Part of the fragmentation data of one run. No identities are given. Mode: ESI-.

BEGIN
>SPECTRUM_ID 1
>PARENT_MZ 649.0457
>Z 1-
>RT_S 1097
60.0867,1%
66.9844,2%
94.8886,1%
213.0146,4%
218.1520,7%
347.0121,3%
387.0263,2%
435.0226,18%
543.7023,1%
580.0535,2%
629.0402,3%
649.0468,100%
END

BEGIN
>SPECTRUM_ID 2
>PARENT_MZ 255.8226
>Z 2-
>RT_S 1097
219.8456,100%
END

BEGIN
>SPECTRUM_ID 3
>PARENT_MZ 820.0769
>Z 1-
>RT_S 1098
215.7568,100%
215.7830,27%
420.1181,12%
496.9622,11%
820.0775,70%
END

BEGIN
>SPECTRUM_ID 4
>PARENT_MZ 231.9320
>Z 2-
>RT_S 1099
60.7481,4%
60.7511,6%
81.4580,3%
84.9379,23%
85.9456,4%
86.9534,4%
99.9249,90%
100.9325,34%
101.9408,4%
113.9400,8%
115.9199,62%
116.9277,48%
127.8695,48%
128.8775,5%
128.9272,5%
129.9356,26%
137.8980,5%
141.9353,4%
142.9437,30%
143.9514,43%
144.9230,23%
147.9463,15%
157.9302,8%
159.0419,8%
159.8594,17%
168.0707,5%
175.9415,100%
181.8973,19%
185.9507,4%
186.8737,4%
186.9341,49%
187.9415,53%
204.8832,9%
215.9757,34%
218.9241,10%
END

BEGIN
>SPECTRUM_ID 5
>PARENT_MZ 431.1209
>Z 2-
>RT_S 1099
55.3002,4%
56.7359,4%
57.0085,5%
60.7491,5%
60.9337,4%
79.9653,4%
85.1602,5%
98.3994,4%
100.7566,4%
101.0558,4%
103.9399,4%
143.0494,8%
171.0561,5%
173.0583,46%
199.0376,66%
215.9377,10%
215.9728,22%
231.0103,9%
231.0752,100%
256.4255,4%
289.5958,4%
305.0531,4%
318.9908,4%
370.9948,4%
390.9943,8%
411.0052,16%
431.1170,21%
END

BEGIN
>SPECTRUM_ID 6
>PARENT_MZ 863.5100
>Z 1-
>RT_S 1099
98.8942,68%
213.0149,100%
226.1509,68%
276.0915,70%
301.7121,74%
471.3828,70%
479.2640,68%
END

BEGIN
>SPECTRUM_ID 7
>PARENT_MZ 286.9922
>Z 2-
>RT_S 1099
51.5275,3%
54.2453,2%
60.5827,4%
73.0398,4%
94.7091,3%
96.0800,2%
106.0435,2%
111.4745,2%
148.6950,2%
161.6313,2%
198.9980,3%
206.9866,3%
219.0074,13%
219.3115,2%
226.9938,5%
236.9955,5%
244.9319,3%
247.0003,5%
266.9845,19%
271.0526,3%
286.9929,100%
END

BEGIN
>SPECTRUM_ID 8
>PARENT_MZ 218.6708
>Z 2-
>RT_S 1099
51.5065,4%
51.7360,3%
54.5849,3%
60.1100,5%
60.5802,7%
61.9874,22%
65.5772,4%
67.1964,4%
69.1072,4%
72.3214,4%
79.7625,4%
86.5965,4%
116.8441,5%
127.0813,4%
127.8695,100%
128.8693,7%
128.8784,5%
132.9897,8%
142.8976,12%
157.8851,8%
158.6486,4%
158.8929,17%
159.8593,30%
170.9872,12%
172.8679,5%
172.8837,15%
174.9899,41%
175.0371,12%
178.9927,11%
181.8976,13%
186.8875,7%
190.9924,9%
198.9819,19%
199.0004,14%
END

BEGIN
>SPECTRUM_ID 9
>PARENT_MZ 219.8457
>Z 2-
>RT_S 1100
129.8666,2%
143.8980,1%
158.8851,1%
159.8938,1%
160.8415,3%
184.8762,1%
187.8883,1%
201.8350,1%
201.8823,1%
202.8870,2%
219.8455,100%
END

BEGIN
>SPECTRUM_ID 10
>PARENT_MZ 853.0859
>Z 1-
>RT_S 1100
174.1452,19%
213.0138,25%
218.9915,72%
296.3067,22%
495.7907,21%
758.1017,20%
853.0913,100%
END

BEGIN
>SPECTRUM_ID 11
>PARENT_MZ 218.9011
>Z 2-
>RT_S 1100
60.5820,18%
61.9873,47%
127.8697,27%
128.8698,15%
129.8665,38%
142.8976,25%
157.8846,21%
158.8919,27%
159.8930,17%
160.8419,51%
161.8561,17%
166.8660,12%
170.9875,25%
172.8832,34%
174.9898,100%
175.0374,26%
178.9926,24%
184.8763,27%
186.8883,15%
190.9912,14%
198.9819,36%
198.9999,23%
201.8347,60%
201.8800,15%
202.8878,21%
237.8560,12%
END

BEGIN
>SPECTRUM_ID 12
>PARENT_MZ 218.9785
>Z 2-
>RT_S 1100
60.9392,30%
61.9873,51%
127.8694,33%
128.8699,19%
129.8665,60%
132.9907,24%
142.8977,21%
154.9920,18%
157.8843,22%
158.8922,36%
159.8936,24%
160.8417,62%
161.8560,24%
170.9881,21%
172.8832,40%
174.9893,100%
175.0370,27%
178.9925,25%
184.8764,32%
198.9820,31%
198.9996,34%
201.8347,82%
201.8801,25%
202.8872,40%
237.8556,21%
END

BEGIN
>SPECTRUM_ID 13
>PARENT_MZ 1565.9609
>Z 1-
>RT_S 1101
124.9959,25%
125.9071,22%
143.3405,24%
294.7032,26%
301.7079,100%
597.0203,24%
710.6814,61%
1351.7377,30%
END

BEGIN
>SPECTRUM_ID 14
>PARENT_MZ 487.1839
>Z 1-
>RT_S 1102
73.0398,75%
85.0398,9%
109.9794,4%
173.0582,11%
218.9283,21%
242.8924,5%
259.1072,100%
336.9340,5%
395.6531,4%
416.4127,4%
487.1843,68%
END

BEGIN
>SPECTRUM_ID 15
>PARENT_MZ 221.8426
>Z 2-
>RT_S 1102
60.9337,1%
161.8948,1%
162.8387,4%
176.8368,2%
177.0346,1%
186.8736,1%
202.8862,1%
203.8318,2%
203.8769,1%
204.8835,1%
219.8453,1%
221.8426,100%
END

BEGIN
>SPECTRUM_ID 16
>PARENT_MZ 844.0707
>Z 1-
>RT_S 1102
59.2298,21%
60.5812,24%
218.9973,100%
622.0433,24%
844.0818,31%
END

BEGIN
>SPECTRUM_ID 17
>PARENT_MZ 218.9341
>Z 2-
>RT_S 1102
60.7520,22%
60.7551,20%
61.9874,56%
127.8694,35%
128.8692,28%
129.8662,53%
132.9898,17%
142.8975,24%
157.8836,23%
158.8929,51%
159.8933,30%
160.8421,72%
170.9873,33%
172.8829,38%
174.9896,100%
175.0374,33%
178.9924,17%
184.8766,22%
198.9825,41%
199.0005,23%
201.8348,93%
201.8795,31%
202.8872,36%
215.9265,76%
215.9531,38%
END

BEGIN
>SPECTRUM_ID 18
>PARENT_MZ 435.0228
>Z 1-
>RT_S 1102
215.9179,4%
215.9437,2%
327.0054,3%
339.9652,1%
347.0116,2%
367.0168,1%
415.0181,2%
435.0233,100%
END

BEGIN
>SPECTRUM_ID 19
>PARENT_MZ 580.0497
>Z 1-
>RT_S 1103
78.8998,1%
367.0352,8%
491.0495,1%
559.0413,2%
560.0432,2%
580.0506,100%
END

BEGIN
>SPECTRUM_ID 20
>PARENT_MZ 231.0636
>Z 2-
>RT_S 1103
60.6166,4%
84.9378,6%
85.9455,4%
99.9250,29%
100.9327,10%
115.9202,20%
116.9274,13%
127.8694,25%
129.9353,9%
140.9599,17%
142.9431,14%
143.9516,16%
144.9224,9%
147.0603,4%
156.9549,19%
157.9305,4%
159.0424,43%
159.8589,5%
167.0677,27%
175.9415,29%
181.8970,10%
182.9871,6%
184.9502,84%
185.0579,3%
186.9350,14%
187.0734,10%
187.9411,17%
190.9922,8%
202.8867,4%
202.9618,4%
204.8841,4%
210.9790,5%
211.0008,13%
218.0331,14%
218.9248,3%
231.0640,100%
END

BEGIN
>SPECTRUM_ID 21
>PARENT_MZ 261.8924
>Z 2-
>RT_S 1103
60.5746,4%
99.9250,4%
153.8681,4%
160.8419,26%
184.8763,6%
201.8362,4%
202.8864,6%
210.8922,8%
219.3020,7%
219.8456,100%
220.8528,6%
223.8394,43%
224.9088,8%
225.7992,4%
225.8369,5%
228.9032,17%
242.9188,19%
243.8113,4%
246.8693,40%
261.8930,54%
279.8571,13%
END

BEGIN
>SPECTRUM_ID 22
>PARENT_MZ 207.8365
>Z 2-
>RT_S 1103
125.8725,51%
127.8695,100%
157.8627,13%
159.8596,26%
161.8855,4%
162.8387,41%
163.8465,39%
163.9860,5%
176.8586,4%
207.8398,5%
END

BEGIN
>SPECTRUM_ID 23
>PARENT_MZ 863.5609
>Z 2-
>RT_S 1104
60.9280,39%
60.9311,100%
62.9929,36%
64.9558,41%
66.0391,39%
69.3282,37%
69.7600,34%
76.4660,36%
111.8215,36%
118.2322,43%
143.6062,40%
169.3484,40%
213.0144,84%
259.4904,40%
301.6552,69%
410.0085,43%
702.1730,44%
END

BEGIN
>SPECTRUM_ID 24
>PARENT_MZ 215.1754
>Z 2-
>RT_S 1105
60.9329,3%
122.8936,3%
125.8725,100%
126.8804,8%
157.8625,29%
159.0423,3%
166.9926,4%
170.8708,5%
182.8595,20%
194.9877,6%
END

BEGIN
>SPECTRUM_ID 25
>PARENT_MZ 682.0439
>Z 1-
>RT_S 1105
71.9450,4%
92.9279,4%
124.0359,5%
136.1390,5%
143.0106,18%
213.0145,37%
229.0100,7%
239.0121,5%
453.0339,100%
650.0500,11%
682.0449,46%
END

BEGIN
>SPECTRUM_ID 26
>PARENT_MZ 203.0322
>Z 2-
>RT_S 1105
123.8772,4%
159.0423,100%
160.8923,12%
203.0324,33%
221.8421,5%
END

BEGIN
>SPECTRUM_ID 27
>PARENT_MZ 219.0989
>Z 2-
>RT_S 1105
61.9874,40%
127.8692,21%
128.8700,20%
129.8665,75%
159.8933,28%
160.8418,90%
161.8566,23%
172.8829,24%
174.9895,81%
175.0364,24%
184.8761,43%
198.9820,25%
199.0005,22%
201.8350,100%
201.8794,31%
202.8872,31%
215.2403,93%
215.2666,26%
END

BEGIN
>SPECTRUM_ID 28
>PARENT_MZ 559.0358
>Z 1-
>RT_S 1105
51.9512,2%
133.9245,2%
215.2395,28%
218.2360,2%
310.8991,2%
340.3818,2%
349.8478,2%
539.0181,2%
559.0362,100%
END

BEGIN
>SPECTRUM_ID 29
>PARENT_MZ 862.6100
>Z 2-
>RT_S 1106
60.9363,15%
87.6565,6%
93.0001,7%
94.6847,6%
142.9320,6%
213.0142,18%
215.0500,100%
299.7348,7%
301.7037,15%
308.0264,6%
792.2669,7%
END

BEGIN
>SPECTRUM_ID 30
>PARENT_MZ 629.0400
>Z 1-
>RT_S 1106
54.0830,2%
60.9323,2%
60.9353,4%
118.0640,2%
345.2414,2%
373.3858,2%
468.7461,2%
609.0374,2%
629.0398,100%
END

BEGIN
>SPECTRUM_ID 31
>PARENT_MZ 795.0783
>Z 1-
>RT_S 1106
69.0233,29%
218.7636,100%
238.1583,33%
357.2396,33%
487.0736,37%
508.0663,31%
795.0750,81%
END

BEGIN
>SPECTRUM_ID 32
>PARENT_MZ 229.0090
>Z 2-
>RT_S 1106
60.5809,1%
80.9159,31%
92.9947,2%
99.9248,4%
100.9251,2%
118.8991,1%
125.8726,9%
142.9926,1%
157.8626,3%
181.8975,9%
182.9540,2%
184.8771,2%
184.9233,1%
185.0576,2%
186.8743,1%
188.9972,2%
202.8874,2%
204.8846,3%
209.0030,3%
211.1336,2%
218.9933,4%
229.0100,100%
246.9339,2%
END

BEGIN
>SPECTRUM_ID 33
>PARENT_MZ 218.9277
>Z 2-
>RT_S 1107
61.9874,61%
127.8692,29%
128.8697,20%
129.8667,65%
143.8986,22%
157.8855,18%
158.8923,31%
159.8931,20%
160.8418,54%
161.8566,17%
170.9866,31%
172.8829,31%
174.9898,100%
175.0377,34%
178.9919,25%
184.8768,37%
187.8876,19%
198.9821,43%
199.0002,22%
201.8352,74%
201.8806,21%
202.8870,29%
END

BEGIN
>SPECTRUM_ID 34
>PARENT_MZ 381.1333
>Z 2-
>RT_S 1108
60.9389,9%
87.6713,2%
130.6200,3%
154.0530,7%
208.0753,12%
240.0652,10%
301.7112,5%
340.9922,6%
374.4485,3%
381.1342,100%
END

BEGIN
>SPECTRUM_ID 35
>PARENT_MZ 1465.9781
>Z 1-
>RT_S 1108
443.3984,73%
666.3227,79%
708.8873,100%
1116.5063,81%
END

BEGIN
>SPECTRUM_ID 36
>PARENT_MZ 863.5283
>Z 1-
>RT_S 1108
213.0154,80%
219.0585,64%
219.0841,100%
233.7820,30%
285.2672,37%
345.3043,31%
550.5782,32%
729.3873,33%
END

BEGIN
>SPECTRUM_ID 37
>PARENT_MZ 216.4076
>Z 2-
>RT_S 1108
61.9874,9%
125.8725,100%
126.8812,7%
145.0262,5%
156.8948,5%
157.8626,27%
170.8706,4%
170.8867,5%
172.9927,12%
219.0696,4%
END

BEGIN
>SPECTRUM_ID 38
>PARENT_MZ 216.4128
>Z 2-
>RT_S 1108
61.9874,8%
125.8725,100%
126.8812,7%
145.0265,5%
156.8947,6%
157.8627,27%
170.8700,4%
170.8867,4%
172.9928,11%
END

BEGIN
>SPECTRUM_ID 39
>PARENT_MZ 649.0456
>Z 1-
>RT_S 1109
55.0170,1%
139.9859,1%
213.0150,3%
218.1189,8%
274.1596,1%
320.2855,1%
347.0113,1%
367.0186,2%
435.0231,17%
580.0517,3%
629.0426,2%
649.0463,100%
END

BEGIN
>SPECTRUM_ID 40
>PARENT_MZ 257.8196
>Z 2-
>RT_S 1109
219.8456,46%
221.8426,100%
END

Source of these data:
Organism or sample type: Danio rerio
Instrument: Thermo Q Exactive HF-X Orbitrap
Preparation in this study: Whole zebrafish (4 weeks) homogenized in MTBE/methanol/water; upper phase dried, reconstituted in IPA. Reversed-phase C18 UPLC, Q Exactive, positive/negative switching, data-dependent MS/MS; LipidSearch.
This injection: method: reversed phase C18, positive/negative switching, lipidomics; time: 4 weeks; material: muscle; genotype: tango2 mutant; chromatography: Reversed phase; ACQUITY UPLC BEH C18 (100 x 2.1mm,1.7um)
Title: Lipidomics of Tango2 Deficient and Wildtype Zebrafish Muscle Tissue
